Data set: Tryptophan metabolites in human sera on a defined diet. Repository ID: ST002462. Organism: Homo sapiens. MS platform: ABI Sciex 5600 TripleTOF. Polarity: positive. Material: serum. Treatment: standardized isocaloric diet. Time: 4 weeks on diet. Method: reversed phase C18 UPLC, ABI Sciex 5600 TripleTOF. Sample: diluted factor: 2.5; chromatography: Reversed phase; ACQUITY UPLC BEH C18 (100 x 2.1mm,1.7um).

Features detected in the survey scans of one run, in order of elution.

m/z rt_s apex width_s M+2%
171.099 545 1.4e2 18 -
209.105 545 1.2e2 14 -
207.161 545 1.2e2 23 -
99.088 545 1.2e2 11 -
200.094 545 9.9e1 23 -
258.913 545 7.5e1 21 -
154.980 545 5.8e1 34 -
83.945 545 4.4e1 32 -
84.003 547 1.6e2 23 -
257.164 547 1.0e2 25 -
311.182 547 7.3e1 25 -
56.015 547 5.5e1 32 -
331.248 550 1.2e2 16 -
141.082 550 8.9e1 12 -
211.118 552 7.0e2 14 -
145.943 552 6.2e2 94 -
119.096 552 6.0e2 14 -
179.123 552 2.2e2 9 -
237.134 552 2.0e2 30 -
358.300 552 1.9e2 16 -
195.119 552 1.7e2 14 -
194.105 552 1.2e2 9 -
279.190 552 1.2e2 16 -
186.241 552 1.1e2 23 -
186.005 552 8.9e1 16 -
109.073 552 7.9e1 30 -
251.191 552 7.4e1 23 -
262.886 552 5.8e1 25 -
270.308 552 5.7e1 14 -
121.074 552 5.1e1 9 -
281.168 554 4.3e2 21 -
241.168 554 3.8e2 34 -
463.342 554 2.8e2 16 -
341.197 554 1.6e2 34 -
167.933 554 1.5e2 9 -
441.358 554 1.2e2 14 -
203.124 554 9.0e1 25 -
175.994 554 6.7e1 46 -
339.303 557 6.5e2 16 -
379.301 557 5.3e2 16 -
270.236 557 2.9e2 9 -
233.140 557 2.0e2 16 -
137.072 557 1.3e2 11 -
267.151 557 9.7e1 30 -
156.116 557 4.9e1 18 -
167.089 559 1.6e2 37 -
128.081 559 1.2e2 23 -
102.021 559 1.0e2 39 -
259.181 559 9.9e1 9 -
138.994 559 9.5e1 30 -
102.962 559 9.5e1 18 -
255.186 561 8.3e2 11 -
195.157 561 5.2e2 9 -
177.144 561 3.9e2 9 -
156.153 561 1.4e2 11 -
155.089 561 1.2e2 25 -
165.078 561 1.1e2 14 -
188.074 561 8.7e1 21 -
242.171 561 7.3e1 16 -
116.081 561 6.3e1 53 -
131.129 561 5.6e1 32 -
86.103 561 5.5e1 55 -
199.192 561 5.2e1 23 -
115.950 561 4.1e1 16 -
127.085 564 7.2e1 23 -
183.119 566 7.0e2 14 -
315.213 566 6.5e2 14 -
171.013 566 2.0e2 18 -
219.164 566 1.3e2 14 -
252.129 566 1.1e2 46 -
172.115 566 6.5e1 37 -
126.066 568 8.7e1 37 -
123.111 568 8.5e1 37 -
195.139 568 7.3e1 23 -
144.996 568 5.5e1 21 -
126.974 570 3.7e2 23 -
165.106 570 2.2e2 14 -
157.981 570 1.3e2 106 -
261.157 570 1.0e2 30 -
145.967 570 8.1e1 16 -
52.021 570 6.6e1 21 -
135.957 570 6.1e1 57 -
133.113 570 6.0e1 34 -
107.959 570 5.5e1 46 -
81.943 570 4.5e1 25 -
117.945 573 7.9e2 44 -
270.236 573 7.0e2 12 -
89.946 573 5.5e2 115 -
387.247 573 5.4e2 9 -
255.186 573 4.5e2 11 -
294.276 573 4.1e2 14 -
219.197 573 3.8e2 18 -
191.125 573 3.6e2 7 -
235.156 573 3.3e2 16 -
172.150 573 3.2e2 9 -
241.132 573 2.6e2 9 -
252.224 573 2.6e2 14 -
99.977 573 2.5e2 16 -
413.313 573 2.4e2 28 -
197.174 573 2.2e2 12 -
339.308 573 2.0e2 14 -
417.291 573 1.9e2 21 -
209.103 573 1.9e2 9 -
110.970 573 1.9e2 9 -
274.118 573 1.7e2 14 -
235.194 573 1.7e2 16 -
223.120 573 1.7e2 11 -
159.979 573 1.6e2 106 -
249.137 573 1.6e2 23 -
355.152 573 1.6e2 30 -
221.177 573 1.5e2 16 -
385.229 573 1.5e2 14 -
144.078 573 1.3e2 32 -
230.126 573 1.3e2 14 -
245.104 573 1.2e2 14 -
158.097 573 1.2e2 7 -
249.175 573 1.2e2 34 -
153.071 573 1.2e2 18 -
270.310 573 1.2e2 18 -
141.082 573 1.1e2 7 -
355.116 573 1.0e2 28 -
98.991 573 1.0e2 23 -
184.903 573 9.7e1 18 -
349.221 573 7.4e1 21 -
225.982 573 7.1e1 9 -
232.161 575 7.4e2 9 -
393.320 575 6.5e2 9 -
283.223 575 6.3e2 18 -
234.173 575 4.8e2 18 -
369.233 575 2.9e2 18 -
311.219 575 2.8e2 11 -
141.972 575 2.7e2 92 -
67.033 575 1.1e2 18 -
145.062 575 1.0e2 57 -
70.996 575 9.7e1 87 -
253.207 575 8.9e1 41 -
102.099 575 8.7e1 90 -
94.973 577 2.5e2 14 -
395.379 577 2.2e2 18 -
221.104 577 1.9e2 14 -
141.104 577 1.8e2 16 -
307.185 577 1.6e2 14 -
203.073 577 1.6e2 62 -
132.015 577 1.1e2 57 -
201.096 577 1.0e2 32 -
185.108 577 8.3e1 28 -
155.121 580 8.4e2 9 -
305.168 580 6.6e2 11 -
355.148 580 6.0e2 14 -
95.093 580 2.6e2 16 -
137.109 580 2.5e2 9 -
195.120 580 1.8e2 25 -
119.097 580 1.5e2 18 -
129.102 580 1.1e2 34 -
151.088 580 6.1e1 18 -
135.056 580 4.8e1 34 -
111.090 582 5.5e2 7 -
207.158 582 5.4e2 18 -
139.088 582 4.0e2 14 -
366.182 582 2.3e2 16 -
350.271 582 2.3e2 16 -
181.140 582 1.9e2 14 -
158.017 582 1.6e2 18 -
138.991 582 1.5e2 41 -
103.964 582 1.2e2 53 -
301.180 582 1.0e2 18 -
235.120 582 9.9e1 60 -
193.106 582 9.6e1 23 -
311.182 582 7.0e1 18 -
315.169 584 7.3e2 9 -
138.140 584 2.5e2 11 -
197.099 584 2.4e2 11 -
263.154 584 1.8e2 30 -
395.334 584 1.8e2 11 -
155.097 584 9.8e1 37 -
86.066 584 5.9e1 32 -
68.998 584 5.7e1 46 -
186.077 587 8.1e2 117 -
124.098 587 7.1e2 9 -
269.166 587 6.9e2 14 -
236.192 587 5.8e2 12 -
190.953 587 5.3e2 14 -
195.932 587 5.1e2 23 -
186.976 587 4.8e2 34 -
213.135 587 4.3e2 21 -
371.358 587 4.2e2 9 -
241.277 587 3.9e2 25 -
371.145 587 3.8e2 14 -
128.962 587 3.5e2 62 -
97.975 587 3.4e2 12 -
191.126 587 3.4e2 9 -
117.970 587 3.0e2 12 -
172.995 587 2.9e2 14 -
182.980 587 2.5e2 14 -
131.979 587 2.4e2 9 -
143.120 587 2.4e2 16 -
101.973 587 2.3e2 11 -
97.962 587 2.3e2 9 -
128.982 587 2.3e2 25 -
211.158 587 2.2e2 9 -
